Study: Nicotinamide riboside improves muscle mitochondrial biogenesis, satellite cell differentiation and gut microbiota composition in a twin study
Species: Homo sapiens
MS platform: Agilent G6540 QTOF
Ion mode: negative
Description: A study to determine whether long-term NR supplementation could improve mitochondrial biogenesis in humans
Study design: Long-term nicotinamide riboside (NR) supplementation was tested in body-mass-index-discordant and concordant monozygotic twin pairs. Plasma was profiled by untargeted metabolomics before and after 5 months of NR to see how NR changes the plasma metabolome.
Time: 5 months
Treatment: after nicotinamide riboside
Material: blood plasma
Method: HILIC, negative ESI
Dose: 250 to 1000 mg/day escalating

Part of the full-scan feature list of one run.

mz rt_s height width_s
731.001 732 1.1e3 36
321.000 732 1.0e3 10
571.000 732 8.7e2 9
856.999 732 8.7e2 13
502.993 733 1.3e3 13
428.998 733 1.2e3 4
562.995 733 1.2e3 6
797.007 733 1.0e3 39
949.011 733 9.8e2 11
224.997 733 9.1e2 10
508.995 733 1.3e3 39
569.001 733 1.2e3 48
442.993 733 1.2e3 27
707.004 733 1.1e3 42
448.999 733 1.1e3 15
758.994 733 8.7e2 7
500.988 734 1.2e3 4
608.995 734 1.2e3 10
708.998 734 1.1e3 15
733.003 734 1.1e3 13
266.989 734 8.3e2 9
594.989 735 1.1e3 4
809.002 735 1.0e3 12
280.988 735 9.8e2 3
901.009 735 9.4e2 9
304.998 735 9.3e2 4
840.996 735 9.2e2 4
859.003 735 9.1e2 13
366.992 735 1.1e3 12
428.989 735 1.0e3 7
247.001 735 9.4e2 4
474.997 736 1.3e3 12
366.998 736 1.1e3 7
638.995 736 1.1e3 7
246.983 736 1.1e3 4
353.003 736 1.0e3 5
777.006 736 1.0e3 37
801.007 736 1.0e3 6
875.006 736 9.9e2 85
815.004 736 9.6e2 31
596.996 736 1.3e3 16
502.999 736 1.3e3 6
364.996 736 1.0e3 17
292.986 736 1.0e3 4
283.000 736 8.7e2 7
386.995 737 1.2e3 21
236.982 737 1.2e3 6
606.995 737 1.1e3 8
671.004 737 9.8e2 4
286.986 737 8.4e2 6
448.993 738 1.1e3 7
352.988 738 1.1e3 7
630.999 738 1.0e3 4
460.991 738 9.6e2 5
570.993 738 1.2e3 23
725.014 738 1.2e3 4
668.997 738 1.1e3 15
460.998 738 9.7e2 7
899.011 738 9.5e2 16
609.002 739 1.2e3 13
895.008 739 1.1e3 31
306.994 739 1.1e3 8
242.988 739 8.8e2 7
505.003 739 1.2e3 10
364.989 739 1.2e3 13
292.990 739 1.1e3 10
336.988 739 1.1e3 5
827.008 739 1.0e3 14
757.000 739 9.1e2 15
835.003 739 8.8e2 39
845.016 739 8.6e2 5
1013.007 739 8.3e2 43
494.992 740 9.9e2 7
410.993 741 1.0e3 6
638.995 741 1.0e3 5
731.009 741 8.6e2 6
498.994 742 1.1e3 6
885.003 742 9.1e2 20
871.001 742 8.8e2 9
182.989 742 8.5e2 15
328.996 742 8.4e2 4
384.994 743 1.2e3 4
406.997 743 1.0e3 6
773.011 743 9.5e2 10
804.993 743 8.5e2 4
474.991 743 1.0e3 6
864.996 743 8.6e2 4
610.992 743 8.4e2 2
274.994 744 9.8e2 7
528.995 744 1.3e3 18
462.995 744 1.2e3 4
298.996 744 1.1e3 35
570.998 744 1.0e3 4
308.997 745 1.3e3 6
236.982 747 9.1e2 4
875.002 748 8.9e2 6
